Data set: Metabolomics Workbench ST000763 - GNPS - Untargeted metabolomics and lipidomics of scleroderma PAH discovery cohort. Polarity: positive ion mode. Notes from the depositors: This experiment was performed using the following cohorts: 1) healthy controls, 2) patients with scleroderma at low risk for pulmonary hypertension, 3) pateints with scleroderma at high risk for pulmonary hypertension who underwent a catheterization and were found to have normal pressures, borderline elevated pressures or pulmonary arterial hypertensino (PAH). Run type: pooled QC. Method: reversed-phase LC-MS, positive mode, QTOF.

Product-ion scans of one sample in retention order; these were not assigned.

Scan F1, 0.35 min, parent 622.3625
112.8960[100]
114.8928[78]
268.8318[82]
270.8293[63]
276.9016[35]
292.8728[81]
294.8758[82]
426.7649[47]
466.7578[35]
482.7227[33]
524.7416[100]
524.9102[34]
605.3306[79]
605.3519[34]

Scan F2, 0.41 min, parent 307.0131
112.8972[2]
166.9492[2]
167.0841[3]
209.0566[2]
224.1794[2]
225.0230[1]
225.0523[3]
225.0950[2]
230.0828[2]
247.0740[1]
265.0280[4]
290.0923[2]
290.1659[2]
307.0125[100]

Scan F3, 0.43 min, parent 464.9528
136.9401[55]
202.9658[11]
218.9428[29]
283.0543[11]
284.9667[29]
285.1037[10]
298.1320[8]
300.9474[100]
367.0314[16]
382.9559[8]
383.0118[13]
420.9277[7]
448.3200[12]
464.9502[100]

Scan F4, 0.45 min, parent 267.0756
67.0590[2]
93.0690[2]
98.9814[2]
121.0631[4]
123.0798[3]
133.0717[4]
137.0985[3]
184.1822[3]
207.0922[3]
211.1097[2]
237.1406[3]
249.1863[9]
250.1133[6]
267.0775[100]

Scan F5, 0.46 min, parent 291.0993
88.1109[1]
125.0966[1]
131.0751[1]
143.0844[1]
167.0853[1]
175.1168[2]
209.0171[1]
215.1359[1]
231.1097[1]
232.1788[1]
245.1088[1]
249.1860[1]
273.1592[2]
291.1001[100]

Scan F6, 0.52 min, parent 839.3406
425.1359[45]
453.1663[100]
839.3392[12]

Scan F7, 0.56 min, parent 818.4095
105.0700[1]
119.0851[11]
135.0794[3]
267.1222[2]
281.1376[6]
295.1160[1]
387.1804[29]
397.2001[2]
404.2065[17]
415.2109[100]
432.2379[48]
818.4109[24]

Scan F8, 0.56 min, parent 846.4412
119.0849[13]
135.0800[6]
147.0645[1]
281.1380[14]
295.1174[5]
397.2012[5]
413.8927[2]
415.2101[100]
432.2369[49]
846.4407[16]

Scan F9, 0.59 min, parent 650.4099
119.0855[7]
135.0825[2]
219.1743[48]
234.1897[2]
236.1346[4]
281.1405[3]
387.1765[3]
415.2115[40]
432.2393[20]
437.1926[7]
438.2008[2]
453.1686[2]
454.1743[3]
650.4055[100]

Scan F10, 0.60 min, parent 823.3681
409.1616[22]
437.1936[100]
453.1660[3]
823.3660[35]

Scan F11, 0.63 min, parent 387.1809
83.0501[3]
102.1278[5]
105.0702[79]
121.0645[17]
129.0555[3]
133.0657[4]
147.0641[4]
175.0155[35]
227.0462[3]
231.0789[6]
267.1214[9]
275.0643[11]
331.1308[100]
369.1822[3]

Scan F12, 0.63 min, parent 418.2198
117.0709[1]
119.0850[44]
120.0880[44]
121.0919[13]
122.0951[2]
133.0618[3]
135.0797[6]
136.0846[4]
137.0839[2]
283.1420[2]
284.1500[3]
401.2000[2]
401.2239[2]
418.2193[100]

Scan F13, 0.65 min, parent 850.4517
119.0855[17]
120.0887[11]
415.2124[37]
416.2130[84]
417.2179[100]
418.2187[79]
419.2220[30]
432.2380[17]
433.2409[38]
434.2431[51]
435.2472[39]
436.2532[18]
437.1917[8]
850.4529[88]

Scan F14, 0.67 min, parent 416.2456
91.0550[2]
107.0858[3]
108.0889[2]
117.0697[2]
119.0855[100]
120.0888[65]
133.0646[3]
134.0677[2]
135.0803[14]
136.0838[8]
281.1378[3]
282.1417[5]
296.1203[2]
398.2061[2]

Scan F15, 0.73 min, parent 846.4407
119.0852[12]
135.0803[5]
281.1382[13]
295.1177[4]
397.2012[4]
413.8909[1]
415.2102[100]
432.2370[37]
846.4407[13]

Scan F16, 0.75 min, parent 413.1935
69.0350[4]
105.0683[5]
111.0448[4]
119.0865[11]
129.0554[4]
133.0640[100]
135.0792[4]
177.0940[4]
263.1301[20]
279.1215[67]
395.1787[11]
396.2585[4]
396.3102[9]
413.1936[98]

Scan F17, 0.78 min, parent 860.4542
119.0849[7]
133.1002[4]
135.0802[2]
149.0955[1]
281.1380[3]
295.1502[2]
415.2113[17]
429.2264[100]
432.2372[8]
437.1947[1]
445.2471[2]
446.2523[66]
474.2786[1]
860.4555[26]

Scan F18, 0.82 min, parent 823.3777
407.1839[4]
408.1893[6]
409.1710[34]
415.2086[2]
416.2177[1]
437.1925[100]
438.1971[10]
439.1999[6]
453.1655[8]
454.1722[4]
455.1676[8]
823.3783[64]

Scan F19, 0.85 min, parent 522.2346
260.9920[5]
337.0247[11]
385.1605[1]
393.0867[40]
437.1940[3]
449.1491[100]
466.1758[2]
505.2134[11]
522.2389[18]

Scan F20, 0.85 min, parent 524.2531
165.0313[1]
175.0163[1]
321.0291[1]
331.1312[12]
339.0404[1]
377.0903[6]
387.1938[8]
395.1017[19]
433.1541[8]
451.1649[100]
507.2252[8]
524.2549[16]

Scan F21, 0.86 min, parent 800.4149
119.0863[10]
135.0804[2]
281.1397[7]
313.1205[9]
369.1829[47]
385.2032[2]
386.2100[27]
397.2023[3]
399.2013[3]
414.2289[2]
415.2112[100]
416.2383[2]
432.2375[31]
800.4163[31]

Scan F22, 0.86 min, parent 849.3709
119.0857[1]
415.2131[4]
416.2166[9]
417.2183[8]
418.2202[4]
432.2386[1]
433.2419[3]
434.2455[3]
435.1619[100]
435.2456[2]
435.3036[1]
437.1936[42]
453.1686[11]
849.3731[35]

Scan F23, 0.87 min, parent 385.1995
88.1164[2]
105.0729[3]
119.0523[2]
119.0845[2]
133.0653[100]
151.0743[2]
171.1204[2]
235.1316[2]
251.1287[41]
326.1624[3]
332.2631[4]
339.2026[4]
367.1963[4]
368.2758[3]

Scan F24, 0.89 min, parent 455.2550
59.0631[25]
420.2977[2]
420.3257[1]
438.3377[2]
453.7251[2]
455.2547[100]

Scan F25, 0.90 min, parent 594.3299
88.1134[11]
451.1656[2]
538.2688[11]
577.2743[1]
594.3306[100]

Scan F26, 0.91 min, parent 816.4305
119.0862[9]
133.0648[11]
251.1286[51]
263.1334[5]
281.1385[11]
385.1998[43]
402.2250[28]
415.2109[100]
419.1870[6]
420.1849[9]
432.2405[40]
439.2506[10]
474.2838[10]
816.4427[20]

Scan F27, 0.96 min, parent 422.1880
85.0288[4]
119.0261[3]
175.0152[9]
195.1153[2]
227.0499[1]
231.0705[2]
293.0334[18]
341.2860[1]
342.2892[3]
349.0981[94]
404.3167[2]
405.1605[100]
405.2987[2]
422.1924[88]

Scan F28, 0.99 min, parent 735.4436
321.2419[11]
407.1798[1]
423.1514[5]
437.1938[100]
438.2089[1]
735.4440[19]

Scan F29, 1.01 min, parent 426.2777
88.1136[57]
89.0633[2]
100.1146[3]
102.1290[4]
119.0839[2]
256.1606[2]
275.1594[2]
285.2536[3]
363.2811[3]
373.2707[3]
391.2846[3]
409.2010[6]
409.3126[22]
426.2766[100]

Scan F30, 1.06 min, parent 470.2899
88.1133[43]
100.1131[9]
102.1290[19]
184.0697[25]
185.0792[10]
389.3396[100]
399.3232[15]
407.3483[25]
417.3341[59]
435.3072[13]
435.3472[67]
452.3036[16]
452.3854[9]
453.3548[70]

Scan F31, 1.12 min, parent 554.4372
157.1196[7]
371.3031[6]
379.2881[7]
389.3466[11]
391.2878[6]
425.1149[8]
465.3712[17]
481.1694[9]
483.3804[16]
494.1360[4]
501.3917[45]
519.4065[100]
537.4127[73]
554.4326[62]

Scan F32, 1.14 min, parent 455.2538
59.0634[44]
88.1162[1]
119.0868[2]
133.0669[1]
279.1277[1]
368.2069[1]
383.3333[1]
395.1564[1]
395.3550[1]
401.3426[2]
419.3510[2]
420.3138[5]
438.3371[1]
455.2536[100]

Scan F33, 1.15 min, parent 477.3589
271.1610[2]
336.2531[3]
336.2709[3]
376.2548[4]
416.2112[2]
419.1807[5]
423.3393[2]
441.3810[4]
459.2629[4]
459.3263[6]
459.3622[4]
459.3980[2]
460.3023[3]
477.3541[100]

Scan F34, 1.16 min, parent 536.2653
105.0708[16]
133.0637[9]
279.1247[8]
337.0236[8]
340.2538[10]
393.0844[20]
399.1805[17]
405.2965[8]
449.1477[27]
483.3842[14]
501.3919[54]
519.2350[100]
519.4056[20]
536.2618[52]

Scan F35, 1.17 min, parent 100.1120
53.0415[5]
55.0574[100]
56.9727[2]
58.0657[2]
83.0875[78]
100.1145[85]

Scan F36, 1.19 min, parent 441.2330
59.0629[32]
100.1137[17]
119.0844[25]
263.1267[9]
321.2292[10]
340.2131[53]
348.7201[11]
405.3474[20]
406.3454[25]
423.3470[28]
424.2346[14]
424.3228[27]
424.3416[55]
441.2354[100]

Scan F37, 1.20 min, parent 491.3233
86.1007[1]
100.1140[1]
101.1080[1]
104.1102[1]
124.9983[1]
166.0639[2]
184.0723[11]
377.3333[1]
387.2512[1]
447.3277[1]
455.3550[3]
473.3584[3]
473.3844[1]
491.3203[100]

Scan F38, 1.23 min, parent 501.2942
59.0626[26]
119.0862[2]
416.2107[1]
419.1775[1]
420.3544[1]
448.3511[1]
458.2268[1]
465.3650[1]
471.2507[1]
483.3843[1]
484.3623[1]
499.6820[1]
501.2947[100]

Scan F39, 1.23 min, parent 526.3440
104.1076[3]
131.0879[2]
249.1845[2]
311.2372[2]
337.2744[8]
343.2829[3]
354.2787[5]
385.2733[100]
423.2528[3]
467.2736[26]
491.3695[3]
508.2823[31]
509.3729[2]
509.3905[4]

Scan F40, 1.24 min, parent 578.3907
104.1085[2]
184.0736[14]
451.1654[1]
502.3304[7]
520.3403[100]
578.3915[15]

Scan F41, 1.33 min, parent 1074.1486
483.2450[5]
484.2553[3]
507.2423[2]
520.3351[7]
521.3412[4]
542.3209[50]
543.3249[17]
558.2850[3]
566.3214[17]
567.3282[5]
1061.6544[36]
1062.6525[40]
1063.6445[3]
1074.1527[100]

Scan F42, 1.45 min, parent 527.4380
59.0635[20]
104.1086[12]
184.0746[12]
219.1761[9]
455.1858[6]
468.2708[8]
474.3593[4]
496.3423[4]
497.7740[5]
502.3233[8]
510.3230[19]
510.3998[5]
518.3199[9]
527.4411[100]

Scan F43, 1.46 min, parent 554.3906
104.1080[2]
184.0740[20]
478.3299[7]
496.3406[100]
554.3941[14]

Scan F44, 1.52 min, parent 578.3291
104.1085[10]
184.0733[5]
266.0695[2]
403.2036[3]
459.2430[3]
462.2802[8]
478.3237[3]
518.3163[22]
519.2437[2]
520.3380[29]
526.3002[13]
560.3512[2]
561.4278[5]
578.3328[100]

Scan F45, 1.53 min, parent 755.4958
104.1075[4]
184.0722[12]
459.2484[24]
460.2551[9]
478.3205[5]
479.3328[3]
496.3397[78]
497.3459[39]
498.3408[3]
518.3196[100]
519.3234[48]
520.3268[3]
599.4391[3]
755.4907[56]

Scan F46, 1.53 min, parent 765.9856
104.1060[2]
459.2478[24]
518.3226[100]
519.3254[10]
765.9896[20]

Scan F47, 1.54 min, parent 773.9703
104.1086[12]
459.2463[22]
475.2192[17]
496.3193[4]
496.3438[17]
497.3255[5]
518.3182[58]
519.3161[4]
519.3409[5]
520.3309[6]
534.2919[100]
535.2976[13]
611.1633[10]
773.9720[13]

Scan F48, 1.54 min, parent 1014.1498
104.1086[2]
459.2455[25]
460.2495[9]
496.3398[2]
510.3500[2]
511.3557[1]
518.3208[100]
519.3242[48]
599.4338[2]
1011.3945[1]
1014.1534[60]

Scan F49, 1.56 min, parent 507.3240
86.0980[1]
104.1077[10]
146.9811[1]
184.0736[19]
313.2773[5]
415.2193[2]
459.2466[36]
460.2512[2]
462.2823[3]
478.3283[13]
496.3399[100]
497.3437[8]
498.3187[2]
507.3258[43]

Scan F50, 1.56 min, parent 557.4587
89.0609[16]
133.0861[31]
134.0893[9]
177.1116[17]
178.1154[7]
221.1385[5]
327.1988[4]
371.2278[76]
372.2309[100]
499.3461[15]
504.4114[14]
522.4221[61]
527.3041[5]
540.4240[50]

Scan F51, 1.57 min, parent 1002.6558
104.1074[1]
184.0737[1]
459.2463[2]
478.3310[1]
496.3389[18]
497.3435[2]
510.3551[1]
518.3178[11]
519.3253[1]
534.2976[2]
754.9950[1]
991.6719[63]
992.6708[11]
1002.6559[100]

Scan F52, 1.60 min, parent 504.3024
104.1067[1]
131.0876[1]
163.1510[1]
166.0682[1]
251.1171[1]
252.1033[1]
289.2484[3]
332.2984[1]
345.2771[1]
363.2880[21]
445.2791[3]
486.2990[14]
487.2889[1]
504.3068[100]

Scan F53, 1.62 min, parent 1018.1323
104.1073[2]
184.0731[10]
478.3312[4]
479.3293[1]
496.3381[35]
497.3450[12]
504.3437[3]
505.3483[1]
518.3188[2]
522.3541[34]
523.3568[14]
599.4438[1]
625.4595[1]
1018.1317[100]

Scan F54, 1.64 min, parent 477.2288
117.0101[5]
135.0205[1]
147.0201[4]
159.0210[2]
165.0311[13]
183.0416[22]
215.0817[1]
229.0028[51]
271.0498[1]
361.0967[1]
379.1076[13]
417.1565[3]
435.1707[100]

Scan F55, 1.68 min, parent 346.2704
80.9730[5]
98.9850[51]
174.9937[30]
176.9896[11]
214.0528[10]
250.9992[17]
252.9988[30]
258.0343[7]
263.1382[8]
286.1838[10]
302.0339[11]
311.2628[6]
329.0067[100]
329.0801[13]

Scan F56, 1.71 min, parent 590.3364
88.1133[7]
100.1133[4]
165.0319[3]
183.0430[6]
229.0016[18]
379.1072[7]
435.1696[80]
491.2312[41]
493.4104[3]
510.4381[8]
555.4376[8]
573.3510[2]
573.4508[5]
590.3392[100]

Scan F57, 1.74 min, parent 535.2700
59.0631[15]
104.1087[1]
255.1582[1]
279.2215[1]
475.2895[2]
476.2303[3]
476.2645[4]
477.2130[1]
500.4028[1]
517.3956[3]
518.2596[2]
518.3984[3]
533.6810[1]
535.2680[100]

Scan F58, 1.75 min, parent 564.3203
88.1141[25]
119.0877[2]
133.0647[3]
235.1519[7]
331.1440[4]
339.2504[9]
340.2578[13]
413.2032[8]
435.1800[4]
465.2227[3]
529.4355[4]
547.2725[15]
547.4291[3]
564.3239[100]

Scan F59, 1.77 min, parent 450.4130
59.0628[2]
88.1134[73]
321.2082[2]
387.3333[3]
414.3452[2]
415.3053[2]
415.3299[5]
432.3518[5]
433.1549[26]
433.2201[4]
433.2608[1]
433.3107[3]
433.3357[2]
450.4172[100]

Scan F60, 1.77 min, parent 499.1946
184.0746[1]
185.0721[1]
186.0823[1]
203.1783[1]
250.9906[1]
373.9565[1]
379.1561[1]
393.1810[2]
418.3705[1]
439.1667[1]
457.1504[34]
481.3337[1]
482.3853[1]
499.1989[100]

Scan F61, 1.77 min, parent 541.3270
104.1076[6]
219.1753[6]
281.2483[5]
321.2080[2]
457.2048[3]
483.3590[2]
488.4196[2]
500.2065[2]
504.3461[10]
505.4212[4]
506.4318[4]
511.7960[5]
523.4344[10]
541.3276[100]

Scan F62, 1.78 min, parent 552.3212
88.1128[28]
119.0849[3]
184.0726[6]
235.1501[3]
237.1629[5]
331.1451[4]
496.3389[3]
499.3788[4]
517.4132[2]
535.3044[3]
535.3996[12]
544.3235[2]
544.3476[2]
552.3215[100]

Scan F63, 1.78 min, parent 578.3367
88.1133[28]
102.1296[1]
183.0414[1]
229.0002[2]
435.1702[8]
457.1930[1]
491.2321[4]
518.2577[3]
519.3025[2]
520.3431[3]
543.4040[1]
560.4820[2]
561.4058[1]
578.3358[100]

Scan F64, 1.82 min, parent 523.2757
86.0977[3]
104.1075[21]
105.1102[6]
125.0001[6]
184.0734[100]
185.0764[28]
340.2919[5]
446.2729[3]
505.3479[58]
521.6940[3]

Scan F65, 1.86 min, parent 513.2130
184.0726[2]
185.0763[1]
186.0757[1]
250.9839[1]
393.1805[2]
457.1515[100]
495.3599[2]
496.4109[2]
513.2159[40]

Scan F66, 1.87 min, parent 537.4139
184.0768[4]
229.0036[3]
339.2499[9]
435.1703[5]
436.1716[12]
477.1852[21]
477.2263[3]
501.3985[6]
502.3920[10]
519.3898[4]
519.4140[5]
519.4384[3]
520.4045[21]
537.4072[100]

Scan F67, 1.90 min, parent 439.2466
107.0856[2]
119.0845[2]
133.0636[2]
135.0820[5]
159.1170[2]
161.1332[2]
207.1018[5]
263.1280[5]
285.3007[2]
305.1765[2]
319.1950[100]
320.1956[2]
379.2157[17]
439.2480[64]

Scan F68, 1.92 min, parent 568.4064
104.1070[2]
184.0733[11]
492.3456[6]
510.3564[100]
568.4093[18]

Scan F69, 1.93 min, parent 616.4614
89.0610[14]
133.0867[28]
134.0904[13]
177.1104[16]
178.1164[7]
179.1178[5]
372.2326[7]
415.2553[20]
416.2573[61]
417.2599[100]
498.1556[6]
517.2568[6]
557.1734[21]
599.4680[24]

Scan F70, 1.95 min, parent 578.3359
88.1134[26]
184.0708[1]
229.0015[1]
393.0878[1]
435.1667[6]
449.1476[1]
457.1988[1]
491.2373[2]
518.2534[1]
520.3427[1]
533.2778[1]
560.4736[2]
576.4908[1]
578.3350[100]

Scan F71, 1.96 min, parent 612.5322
147.1173[2]
185.1162[1]
279.2304[3]
375.3654[2]
391.3571[3]
405.3725[4]
435.3459[5]
463.3784[2]
510.3576[5]
511.3584[11]
541.4613[4]
559.4728[23]
577.4807[100]
595.4915[34]

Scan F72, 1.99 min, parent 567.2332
59.0632[14]
466.1813[3]
507.2572[4]
507.3430[5]
509.3796[15]
526.2383[11]
531.4413[3]
532.4337[3]
532.4520[3]
549.3804[3]
549.4291[3]
549.4557[5]
550.4527[6]
567.2392[100]

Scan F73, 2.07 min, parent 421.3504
89.0610[9]
133.0855[22]
143.1544[17]
177.1087[10]
239.1502[100]
257.0081[11]
320.2003[9]
321.1480[9]
326.0441[32]
338.1649[7]
385.3112[18]
386.3194[17]
403.2979[12]
403.3546[21]

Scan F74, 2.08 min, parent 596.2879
88.1125[30]
436.3519[3]
439.1652[2]
509.3841[5]
536.1979[3]
537.2861[2]
542.4577[2]
543.4581[2]
543.4868[2]
560.4734[12]
561.4343[3]
561.4880[6]
578.4827[12]
596.2890[100]

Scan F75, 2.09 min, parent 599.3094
69.0464[9]
111.0924[3]
119.0864[11]
133.0667[4]
219.1760[11]
263.1294[5]
397.2057[8]
411.1808[4]
470.2214[5]
511.1990[2]
526.2982[3]
531.2739[71]
563.3766[2]
599.3111[100]

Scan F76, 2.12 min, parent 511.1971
104.1077[1]
184.0720[3]
185.0759[1]
455.1353[45]
493.3492[2]
509.5714[1]
511.1980[100]

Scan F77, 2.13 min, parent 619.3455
88.1135[100]
89.1168[18]
531.2733[2]
532.2789[6]
617.4003[2]

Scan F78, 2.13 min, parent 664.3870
105.0713[3]
119.0503[3]
184.0732[9]
265.1076[4]
295.1158[4]
379.0590[3]
517.2211[6]
527.2968[3]
531.2773[11]
535.2302[13]
604.3948[5]
647.2076[6]
647.3545[63]
664.3884[100]

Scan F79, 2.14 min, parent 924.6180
133.0853[1]
195.1225[30]
377.3262[65]
393.1017[1]
394.3535[100]
436.3854[2]
438.3866[1]
531.2740[5]
546.3576[2]
548.3058[2]
924.6133[16]

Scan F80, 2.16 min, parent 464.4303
88.1134[92]
155.0099[5]
171.1379[69]
292.3005[74]
310.3120[47]
390.2772[15]
401.3422[8]
411.3193[6]
421.2747[6]
429.3342[16]
446.3055[32]
447.3292[7]
447.3483[15]
464.4292[100]

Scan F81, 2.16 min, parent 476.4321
100.1131[9]
295.1940[49]
296.1986[100]
314.2073[4]
355.2177[11]
355.2510[4]
356.2196[31]
356.2539[9]
364.1806[2]
416.2269[3]
416.2788[7]
416.3154[6]
441.3575[4]
476.4319[38]

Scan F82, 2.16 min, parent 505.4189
183.0433[15]
229.0032[39]
235.1073[11]
240.2372[13]
377.1004[13]
435.1693[100]
446.2650[17]
487.3862[12]
487.4208[6]
488.2294[37]
488.2526[10]
488.3709[10]
488.4208[8]
489.2139[9]

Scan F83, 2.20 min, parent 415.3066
119.0868[3]
295.1952[100]
313.2057[2]
355.2148[23]

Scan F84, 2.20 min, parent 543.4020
104.1076[1]
240.1009[3]
321.2386[1]
341.3039[3]
459.2198[2]
472.4148[3]
484.2510[2]
506.2911[2]
506.3558[2]
508.4478[2]
513.8118[2]
525.3867[1]
526.4192[1]
543.4004[100]

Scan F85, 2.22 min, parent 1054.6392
184.0734[3]
506.3600[2]
524.3703[100]
531.3846[1]
546.3489[5]
547.3525[1]
1054.6407[24]

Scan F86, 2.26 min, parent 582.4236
104.1068[2]
184.0728[11]
506.3606[7]
524.3705[100]
582.4238[14]

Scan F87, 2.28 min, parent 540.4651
89.0601[11]
133.0863[25]
177.1121[11]
195.1205[1]
221.1377[4]
239.1490[3]
283.1749[4]
309.1936[2]
327.2013[100]
505.4241[4]
523.4245[21]
538.7327[1]

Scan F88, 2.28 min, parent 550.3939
119.0860[24]
120.0889[6]
133.0639[5]
184.0733[42]
237.1652[10]
279.1219[3]
297.1316[3]
309.1333[7]
399.2178[5]
413.1936[8]
491.2856[4]
506.3721[4]
521.2554[3]
533.2840[100]

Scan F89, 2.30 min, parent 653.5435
59.0610[8]
59.0703[1]
123.0909[13]
184.0763[4]
185.0698[3]
524.3594[6]
525.3651[6]
525.3817[2]
633.4375[3]
636.2744[3]
636.3206[2]
636.4363[1]
653.5466[100]

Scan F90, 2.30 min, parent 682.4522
104.1069[6]
262.0789[4]
506.2810[6]
524.3654[4]
525.3923[4]
546.3519[5]
554.3335[49]
554.8355[11]
562.3145[14]
605.1815[5]
620.2769[4]
622.3394[100]
661.2092[5]
682.4473[13]

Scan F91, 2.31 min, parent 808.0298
104.1083[1]
487.2766[20]
488.2821[2]
546.3536[100]
547.3551[6]
808.0315[22]
